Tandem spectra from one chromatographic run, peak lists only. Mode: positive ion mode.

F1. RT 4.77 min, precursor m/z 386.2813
VERY STRONG (above 60% of base peak) at m/z 85.0671; 95.0848; 271.1544; 384.2690; 144.0975; 319.0201; 229.1166; 124.1202; 83.0847; 86.0963; 301.9984.
STRONG (25-60%) at m/z 135.0813; 360.0361; 176.0015; 184.1783; 283.0381; 111.1164; 149.1292; 298.9748; 363.0941; 115.0833; 339.0771; 171.0583; 183.1808; 214.9191; 341.1643; 329.9845; 257.0675; 301.1172; 312.1409; 323.0043; 344.1139; 346.9926; 100.9858; 319.2410; 166.1716.

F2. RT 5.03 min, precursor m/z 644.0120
VERY STRONG (above 60% of base peak) at m/z 644.0098.
MEDIUM (5-25%) at m/z 640.9983; 312.0305; 568.0347; 520.0019.
WEAK (below 5%) at m/z 399.9853; 195.1175; 467.8413; 164.9481; 262.1283; 446.7318; 496.3120; 438.9117; 619.0714; 335.2516; 441.1914; 542.0128; 608.4471; 384.1754; 387.2312; 620.2387; 259.7409; 290.9769; 604.7519; 143.1150; 335.1192; 561.0054; 201.1270; 216.9099; 289.9810; 299.1369; 345.1659; 393.2633; 490.1512; 525.5873; 597.2473.

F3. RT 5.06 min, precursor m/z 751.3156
VERY STRONG (above 60% of base peak) at m/z 437.1945.
STRONG (25-60%) at m/z 438.1965; 184.0748.
MEDIUM (5-25%) at m/z 341.3086; 166.0967; 140.9251; 495.8792; 692.8483; 748.6253; 286.1449; 303.0804; 683.1091; 538.2574; 506.2035; 619.6921; 267.2698; 369.8792; 576.5305; 664.3994; 333.1671; 436.0542; 258.0226; 280.8391; 548.2910; 645.1018; 299.9669; 354.9477; 374.0845; 412.8757; 509.0489; 537.8464; 210.8757; 301.1423; 302.9761; 413.9731; 641.2157.

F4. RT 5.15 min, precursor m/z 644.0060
VERY STRONG (above 60% of base peak) at m/z 644.0116.
MEDIUM (5-25%) at m/z 636.3755; 155.1865; 640.9950; 641.0315; 602.0002; 330.9308; 137.0799; 230.0836; 312.1757; 561.6257; 306.0460; 642.2890; 561.9995; 379.2348; 425.2071; 601.9686; 279.0589; 312.8181; 503.8121; 622.0458; 189.0258; 488.4034; 576.9570; 630.4013; 136.0757; 163.0682; 340.2798; 452.1429; 641.3560; 154.9980; 183.0063; 454.1246; 468.2928; 597.4830; 629.3364.

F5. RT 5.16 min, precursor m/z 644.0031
VERY STRONG (above 60% of base peak) at m/z 644.0115.
MEDIUM (5-25%) at m/z 423.0444; 580.2730; 602.0322; 353.8615; 381.0625; 396.9383; 628.0837; 136.0796; 489.2907; 530.6697; 373.2263; 514.5376; 494.0945; 173.0198; 270.0009; 590.5933; 464.2856; 478.7197; 601.7073; 627.0172; 642.3409; 257.0309; 284.1352; 334.9489; 348.2611; 197.0798; 299.2751; 333.9300; 489.0051; 532.3513; 554.3347; 577.3558; 624.3191; 285.9511; 399.9763.

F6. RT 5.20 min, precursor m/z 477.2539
VERY STRONG (above 60% of base peak) at m/z 449.2552.
STRONG (25-60%) at m/z 467.2715.
MEDIUM (5-25%) at m/z 431.2462; 450.2666; 339.2840; 395.2195; 468.2748; 337.2713; 414.2397; 413.2266; 451.2494; 449.0068; 432.2418; 211.0648; 414.2154; 340.2914.
WEAK (below 5%) at m/z 340.2223; 415.2768; 162.9489; 236.9254; 393.1807; 337.2335; 403.7739; 453.2480; 474.2769; 214.1141; 299.1425; 411.2171; 421.4932; 449.1781; 449.4244; 111.0773; 193.1142; 316.6975; 332.9553; 406.1640.

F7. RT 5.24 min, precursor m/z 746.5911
VERY STRONG (above 60% of base peak) at m/z 184.0733.
STRONG (25-60%) at m/z 746.5980.
MEDIUM (5-25%) at m/z 605.5510; 185.0672; 574.4886; 308.3096; 646.0097; 606.5637; 387.0393; 396.0227; 705.9722; 247.2469; 655.5493; 339.2260; 633.0062; 616.2590; 744.5503; 744.5954; 81.0686; 406.3505; 488.3075; 555.1506.
WEAK (below 5%) at m/z 604.5542; 86.0981; 303.2042; 679.8660; 696.0779; 704.8370; 248.0042; 380.2024; 519.0837; 671.2543; 301.7853; 383.0458; 485.2283; 564.9890.

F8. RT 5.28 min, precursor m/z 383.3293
VERY STRONG (above 60% of base peak) at m/z 383.3263.
STRONG (25-60%) at m/z 381.2462.
MEDIUM (5-25%) at m/z 203.1804; 127.1129; 362.0124; 189.1652; 243.2114; 133.0993; 311.3116; 109.1001; 365.3188; 358.2340; 135.1132; 195.9571; 283.2268; 214.9600; 323.8492; 267.9335; 82.0713; 161.1172; 289.1374; 295.2460; 225.1665; 247.9360; 228.9852; 361.0390; 163.1125; 299.1445; 229.1980; 381.1352; 149.1338; 159.1049; 202.9408; 359.9984; 98.9878; 193.9194.

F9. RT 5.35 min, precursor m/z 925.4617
VERY STRONG (above 60% of base peak) at m/z 922.0055; 532.3050.
STRONG (25-60%) at m/z 313.2752.
MEDIUM (5-25%) at m/z 921.9412; 906.4440; 925.4547; 253.0674; 533.2999; 544.2921; 677.9863; 152.0618; 502.3265; 581.3127; 476.2426; 762.8286; 864.0964; 923.0153; 655.1313; 223.0680; 644.0078; 677.2744; 902.8419; 914.1378; 140.0742; 353.0813; 250.9767; 511.8524; 878.7344; 104.1006; 183.1234; 352.1782; 532.1674; 580.3303; 611.5386; 721.4337; 790.0193.

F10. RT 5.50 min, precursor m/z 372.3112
VERY STRONG (above 60% of base peak) at m/z 85.0299; 349.0061; 211.2034; 360.0164; 253.9505.
STRONG (25-60%) at m/z 361.1582; 271.9377; 247.9301; 321.0820; 309.0024; 132.0032; 279.9888; 338.7285; 347.9988; 144.0995; 203.0994; 271.9838; 328.9990; 149.0638; 182.9708; 246.9253; 277.9995; 285.9491; 292.9302; 306.9934.

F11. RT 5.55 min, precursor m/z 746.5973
VERY STRONG (above 60% of base peak) at m/z 184.0735.
STRONG (25-60%) at m/z 746.6050.
MEDIUM (5-25%) at m/z 605.5481; 606.5496; 185.0758; 124.9999; 744.5972; 673.6317.
WEAK (below 5%) at m/z 265.2526; 672.6541; 406.1360; 177.1266; 286.0897; 184.0386; 660.8606; 472.5544; 531.3408; 150.0129; 421.0371; 604.5514; 642.2911; 146.9674; 166.0117; 186.0708; 225.9238; 436.1873; 640.1716; 462.3926; 478.3422; 119.0847; 309.6841; 422.1863; 289.0017; 406.3571; 718.1053; 239.9846.

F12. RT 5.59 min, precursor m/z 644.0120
VERY STRONG (above 60% of base peak) at m/z 644.0151.
MEDIUM (5-25%) at m/z 172.9406; 641.3958; 458.3589; 599.3158; 616.0224; 154.9252; 602.0364; 181.0169; 329.9783; 591.1887; 207.0170; 324.8849; 391.2145; 540.2631; 640.9427; 547.1127; 83.0861; 158.1016; 281.0403; 388.9108; 634.8599; 423.4227; 487.5120; 614.2167; 614.7682; 136.0648; 407.0609; 598.3218; 140.9196; 264.2721; 539.2584; 102.0690; 521.1740; 580.3017; 584.2325.

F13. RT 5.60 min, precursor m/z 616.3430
VERY STRONG (above 60% of base peak) at m/z 245.9348; 393.9709; 475.9942; 247.9306; 540.0051; 246.9214.
STRONG (25-60%) at m/z 477.9904; 289.9429; 558.0162; 243.9384; 532.3000; 204.9745; 349.9629; 210.9207; 285.9480; 185.9487; 241.9420; 413.9764; 287.9460; 265.9458; 313.2708; 331.9540; 188.0885; 248.9164; 226.9770; 244.9272; 274.9311; 291.9407; 269.9387; 290.9252; 415.9704; 267.9370; 455.9916; 333.9524.
MEDIUM (5-25%) at m/z 186.9614; 254.9206.

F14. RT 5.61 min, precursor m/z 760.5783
VERY STRONG (above 60% of base peak) at m/z 184.0739.
STRONG (25-60%) at m/z 760.5872.
MEDIUM (5-25%) at m/z 185.0804; 297.1235; 125.0025; 280.0002; 313.2650.
WEAK (below 5%) at m/z 566.9819; 721.9517; 152.0724; 496.3218; 662.2990; 298.8723; 663.9916; 152.8397; 467.2188; 411.2170; 642.6585; 740.9764; 512.7771; 516.3194; 564.3839; 717.4474; 288.0611; 313.3176; 661.3754; 685.7894.

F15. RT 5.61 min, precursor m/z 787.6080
VERY STRONG (above 60% of base peak) at m/z 184.0743.
MEDIUM (5-25%) at m/z 787.6099; 785.2480.
WEAK (below 5%) at m/z 618.2799; 227.0544; 543.4462; 605.3641; 726.4727; 746.3145; 358.0925; 443.0009; 769.5347; 586.1406; 784.3768; 785.4125; 185.0714; 213.1614.

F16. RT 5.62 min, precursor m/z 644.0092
VERY STRONG (above 60% of base peak) at m/z 644.0111.
MEDIUM (5-25%) at m/z 265.2551; 599.3061; 339.2912; 557.2778; 375.0684; 598.3115; 149.0192; 154.9376; 541.4150; 252.9199; 372.9328; 630.0264; 642.2836; 340.2964; 539.3010; 282.2782; 407.0527; 504.2992; 524.0882; 561.3051; 580.4993; 636.8578; 135.1155; 208.9145; 305.1132; 351.9562; 80.9450; 598.3904; 598.9716; 462.0898; 563.1857; 594.9974; 187.0184; 219.8763; 454.1623.

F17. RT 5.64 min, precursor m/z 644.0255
VERY STRONG (above 60% of base peak) at m/z 598.3071; 539.2651; 213.0480; 154.9374.
STRONG (25-60%) at m/z 641.0105; 423.3395; 557.2953; 173.1301; 227.9984; 558.2846; 361.2417; 431.1020; 116.1022; 581.2937; 207.9198; 287.9401; 583.3839; 351.9704; 490.2278; 539.9985; 601.1719; 581.2480; 596.8068; 299.1418; 423.4769; 529.3033; 584.2579; 602.2443; 154.9258; 455.3099; 575.3062; 600.2616; 641.4590; 162.0443; 172.9454; 295.0800.

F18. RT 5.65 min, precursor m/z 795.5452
VERY STRONG (above 60% of base peak) at m/z 795.5460.
MEDIUM (5-25%) at m/z 184.0721.
WEAK (below 5%) at m/z 291.1698; 264.8666; 729.9321; 678.9851; 204.0854; 748.5970; 749.3627; 534.9792; 654.6138; 730.4012; 640.9454; 366.9921; 467.6627; 634.5138; 732.0156; 381.2229; 578.7849; 691.9145; 322.0559; 425.8276; 792.4248; 118.0965; 751.9785; 775.2317; 187.0804; 535.0427; 554.0222; 237.2028; 401.7513; 501.2449; 509.2255; 736.2595; 172.0776; 282.1760.

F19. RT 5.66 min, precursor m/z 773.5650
VERY STRONG (above 60% of base peak) at m/z 184.0739.
MEDIUM (5-25%) at m/z 117.0925; 233.1725; 175.1327; 124.0831; 771.5683; 291.2102; 463.4323; 115.0784; 125.0024; 222.9138; 622.0460; 702.9821; 368.2164; 771.4797; 329.9196; 724.0062; 407.3000; 121.1054; 211.1366; 388.0964; 690.8250.
WEAK (below 5%) at m/z 185.0780; 425.3085; 490.3545; 750.5455; 234.1714; 586.2439; 341.2940; 400.9420; 464.7434; 197.0627; 365.1128; 412.7736; 444.1808; 496.2193.

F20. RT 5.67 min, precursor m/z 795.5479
VERY STRONG (above 60% of base peak) at m/z 795.5439.
MEDIUM (5-25%) at m/z 184.0746.
WEAK (below 5%) at m/z 136.9238; 86.0965; 331.2126; 778.2208; 709.6879; 508.2534; 110.9748; 482.3266; 213.0090; 99.0535; 619.3869; 641.0076; 793.3196; 359.1395; 716.2207; 466.1642; 508.7627; 607.9316; 764.4947; 773.1138; 790.7874; 240.0648; 307.9871; 561.5401; 792.5848; 125.0015; 327.2962; 413.4854; 687.7480; 733.2095; 117.0749; 644.0030; 686.9514; 689.9348.

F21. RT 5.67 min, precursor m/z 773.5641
VERY STRONG (above 60% of base peak) at m/z 184.0745.
MEDIUM (5-25%) at m/z 117.0909; 773.5721; 770.6110; 233.1768; 771.6113; 206.1075; 407.3000; 647.0695; 166.0590; 186.0452; 473.1689; 376.6794; 451.7613; 578.8568; 98.9814; 631.5789.
WEAK (below 5%) at m/z 104.1064; 245.2165; 392.2755; 622.0318; 167.0612; 472.7670; 632.7992; 640.0217; 118.9204; 185.0748; 359.1868; 600.5342; 685.9539; 135.1173; 347.2342; 349.0382; 595.2992; 291.2153; 319.9371.

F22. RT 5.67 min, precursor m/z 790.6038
VERY STRONG (above 60% of base peak) at m/z 184.0741.
STRONG (25-60%) at m/z 787.5967.
MEDIUM (5-25%) at m/z 786.6049; 125.0012; 185.0747; 120.9718; 665.0325; 225.1252; 748.4633; 499.0351; 643.6863; 788.5956; 331.1779; 542.4798; 770.3467; 241.9706; 639.1989; 787.3696; 122.0592; 213.1226; 405.2191; 446.8453; 584.0206; 98.9839; 228.9533; 394.2570; 786.6954.
WEAK (below 5%) at m/z 438.7893; 152.0724; 225.1633; 228.8988; 264.2758; 482.2843; 754.9926; 99.0796; 172.1066.

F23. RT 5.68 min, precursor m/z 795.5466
VERY STRONG (above 60% of base peak) at m/z 795.5432.
MEDIUM (5-25%) at m/z 184.0689.
WEAK (below 5%) at m/z 729.9644; 626.2853; 416.4387; 663.0026; 320.8775; 603.3258; 730.4153; 286.9282; 173.0287; 423.1780; 521.0725; 581.6438; 597.7119; 229.1134; 622.0282; 601.9852; 654.7993; 285.1138; 456.1646; 638.6589; 727.8842; 137.0790; 651.3687; 320.3976; 329.1113; 471.9748; 661.3528; 750.4232; 777.0222; 793.5853; 308.3000; 490.7543; 589.0401; 751.0491.

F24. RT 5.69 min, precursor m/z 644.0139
VERY STRONG (above 60% of base peak) at m/z 644.0084.
STRONG (25-60%) at m/z 539.2653; 557.2809.
MEDIUM (5-25%) at m/z 642.3148; 598.3107; 359.3775; 542.2718; 622.3321; 281.0332; 311.9486; 423.2850; 582.2002; 321.2932; 237.1309; 538.9766; 641.1427; 340.2668; 390.2189; 435.2486; 500.8125; 164.1155; 308.0283; 341.3080; 369.1544; 540.2654; 613.5410; 208.9459; 227.0511; 501.9901; 185.1368; 575.2863; 269.0692; 422.4882; 309.1248; 610.3043; 167.0374.

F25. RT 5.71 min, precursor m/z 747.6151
VERY STRONG (above 60% of base peak) at m/z 184.0735.
MEDIUM (5-25%) at m/z 605.5519; 606.5507; 744.5924; 185.0717; 607.5689; 124.9969.
WEAK (below 5%) at m/z 265.2555; 745.6088; 185.1968; 603.5257; 288.6960; 385.3421; 460.2064; 579.2178; 112.9994.

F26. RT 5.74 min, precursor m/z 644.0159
VERY STRONG (above 60% of base peak) at m/z 644.0098.
MEDIUM (5-25%) at m/z 557.2803; 339.2911; 558.3245; 598.2996; 622.0427; 567.7591; 630.3772; 448.7399; 580.2898; 642.3735; 559.2808; 600.0928; 195.9696; 257.0182; 190.9592; 454.9293; 87.0452; 167.0448; 641.0201; 540.2621; 639.3547; 206.1002; 366.4248; 542.2050; 593.3105; 435.9781; 640.9650; 608.3680; 553.0013; 136.9176; 174.9417; 213.9707; 241.1917; 539.2719; 616.3218.

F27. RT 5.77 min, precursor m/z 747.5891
VERY STRONG (above 60% of base peak) at m/z 184.0736.
MEDIUM (5-25%) at m/z 605.5551; 747.5977; 745.5830; 606.5532; 185.0776.
WEAK (below 5%) at m/z 125.0039.

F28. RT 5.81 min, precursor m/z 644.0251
VERY STRONG (above 60% of base peak) at m/z 539.2787; 557.2845; 598.3149; 339.2892.
STRONG (25-60%) at m/z 642.3664; 496.2473; 551.4781; 557.1756; 213.9586; 340.1169; 541.2733; 465.2245; 136.9179; 226.9500; 558.3049; 624.3740; 245.1292; 287.0280; 558.2166; 140.0662; 250.0492; 572.0118; 184.9028; 642.3004; 154.9350; 467.2548; 531.0455; 460.8646; 477.3247; 520.2567; 522.2733; 609.3186; 261.0660; 330.8160; 548.2408; 606.3834.

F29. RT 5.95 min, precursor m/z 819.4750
VERY STRONG (above 60% of base peak) at m/z 421.2321.
STRONG (25-60%) at m/z 184.0737; 422.2339.
MEDIUM (5-25%) at m/z 321.1415; 409.0985; 479.1602; 355.2107; 410.2660; 458.2632; 784.6396; 398.1902; 470.7013; 423.2658.
WEAK (below 5%) at m/z 275.9998; 325.1740; 391.3409; 404.0092; 314.1419; 337.2227; 783.0030; 215.9914; 271.1699; 555.0236; 613.5414; 146.9944; 242.1247; 378.2390; 415.9772; 622.1786; 739.1740; 146.9813; 160.9890; 242.2818; 242.9230; 553.3382; 750.0077.

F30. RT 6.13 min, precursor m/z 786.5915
VERY STRONG (above 60% of base peak) at m/z 184.0737.
STRONG (25-60%) at m/z 786.5992.
MEDIUM (5-25%) at m/z 185.0762; 124.9988.
WEAK (below 5%) at m/z 783.5753; 782.5617.

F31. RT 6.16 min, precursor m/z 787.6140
VERY STRONG (above 60% of base peak) at m/z 184.0736.
MEDIUM (5-25%) at m/z 787.6030; 124.9992; 544.3339; 86.0988.
WEAK (below 5%) at m/z 185.0762; 234.0345.

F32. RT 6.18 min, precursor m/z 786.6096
VERY STRONG (above 60% of base peak) at m/z 184.0726.
STRONG (25-60%) at m/z 786.5999.
MEDIUM (5-25%) at m/z 185.0774.
WEAK (below 5%) at m/z 125.0040.

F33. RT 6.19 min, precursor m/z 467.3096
VERY STRONG (above 60% of base peak) at m/z 467.3035.
MEDIUM (5-25%) at m/z 270.9940; 327.2906; 399.7776; 261.9555; 447.7731; 450.2863; 433.0829; 209.1419; 253.1427; 95.0868; 136.9296; 155.0072; 215.1352; 262.1584; 264.1067; 272.2025; 328.2901; 246.9967; 297.0965; 123.1137; 271.2630; 323.2068; 383.7588; 290.8699; 446.3091; 405.2101; 417.9903; 449.4168; 465.3127.
WEAK (below 5%) at m/z 401.1690; 421.0486.

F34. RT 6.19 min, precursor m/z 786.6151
VERY STRONG (above 60% of base peak) at m/z 184.0728.
STRONG (25-60%) at m/z 786.6036.
WEAK (below 5%) at m/z 185.0780.

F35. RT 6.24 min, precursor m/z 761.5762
VERY STRONG (above 60% of base peak) at m/z 184.0738.
MEDIUM (5-25%) at m/z 185.0768.

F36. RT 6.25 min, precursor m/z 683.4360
VERY STRONG (above 60% of base peak) at m/z 683.4366.
MEDIUM (5-25%) at m/z 680.2421; 622.0417; 477.2293; 331.1779.
WEAK (below 5%) at m/z 301.2054; 306.0149; 159.0795; 666.3947; 184.0796; 338.2009; 419.1749; 640.2994; 161.9617; 150.9765; 538.5300; 641.5425; 271.1355; 199.0963; 243.1242; 486.2773; 681.4932; 658.1667; 285.0210; 297.0012; 303.1829; 305.0063; 326.2022; 397.0024; 662.9203; 250.9870; 418.9090; 647.7986; 190.9628; 193.0529; 221.1460.

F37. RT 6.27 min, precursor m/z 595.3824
VERY STRONG (above 60% of base peak) at m/z 595.3831.
WEAK (below 5%) at m/z 430.7852; 416.2167; 520.5978; 538.0579; 331.1772; 375.1394; 277.0578; 159.0100; 279.0290; 283.8732; 136.9229; 277.1566; 303.0307; 324.0322; 556.2802; 167.0341; 213.0502; 577.1072; 228.1376; 520.8420; 593.3284; 142.0630; 575.3740; 145.0052; 156.0092; 218.9216; 280.8464; 295.0561; 487.3276; 586.6462; 85.1005; 223.1556; 467.0206; 592.3355; 234.1713.

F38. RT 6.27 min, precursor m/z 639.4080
VERY STRONG (above 60% of base peak) at m/z 639.4128.
MEDIUM (5-25%) at m/z 553.2982; 331.6768; 400.1175; 234.0504; 341.2941.
WEAK (below 5%) at m/z 491.1571; 608.3607; 371.2130; 542.3081; 625.0571; 210.9613; 499.3745; 558.0331; 577.0179; 126.0526; 526.1071; 635.1642; 184.0713; 344.0341; 391.0176; 169.0183; 170.0753; 349.2319; 359.2418; 490.1683; 153.9002; 188.0860; 232.9104; 521.2955; 339.2153; 541.2473; 580.4941; 517.4305; 555.2695; 588.5195.

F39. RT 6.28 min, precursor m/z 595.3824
VERY STRONG (above 60% of base peak) at m/z 595.3823.
MEDIUM (5-25%) at m/z 509.2753; 115.1115; 274.0094; 260.9252; 307.0128; 555.5542; 559.0264; 331.1743; 397.2963; 519.9977; 320.1819.
WEAK (below 5%) at m/z 104.1092; 445.2070; 451.2892; 513.2833; 168.1061; 339.1615; 414.0474; 469.2459; 359.1257; 135.0030; 180.9893; 538.8257; 545.2245; 556.8314; 310.3047; 339.2140; 491.0356; 592.4662; 387.0059; 475.8182; 523.2397; 579.3559; 495.0425; 536.7181.

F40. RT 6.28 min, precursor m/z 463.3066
VERY STRONG (above 60% of base peak) at m/z 463.3027.
MEDIUM (5-25%) at m/z 399.2423; 387.0622; 224.9234; 292.2948; 276.1225; 290.0983; 339.2043; 87.0787; 455.3078; 240.9783; 375.2341; 381.4616; 166.0927; 195.0217.
WEAK (below 5%) at m/z 420.8479; 423.2817; 155.0103; 278.0174; 279.1606; 348.9786; 372.2387; 251.0769; 396.8759; 330.8800; 341.2394.

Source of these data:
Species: Homo sapiens
Acquired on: impact
Sample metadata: material: feces; extract: ethanol-water (9:1); time: day 18; method: C18 reverse phase, ESI positive, Maxis Impact HD; clinical group: healthy
Data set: Malawi Legume Study
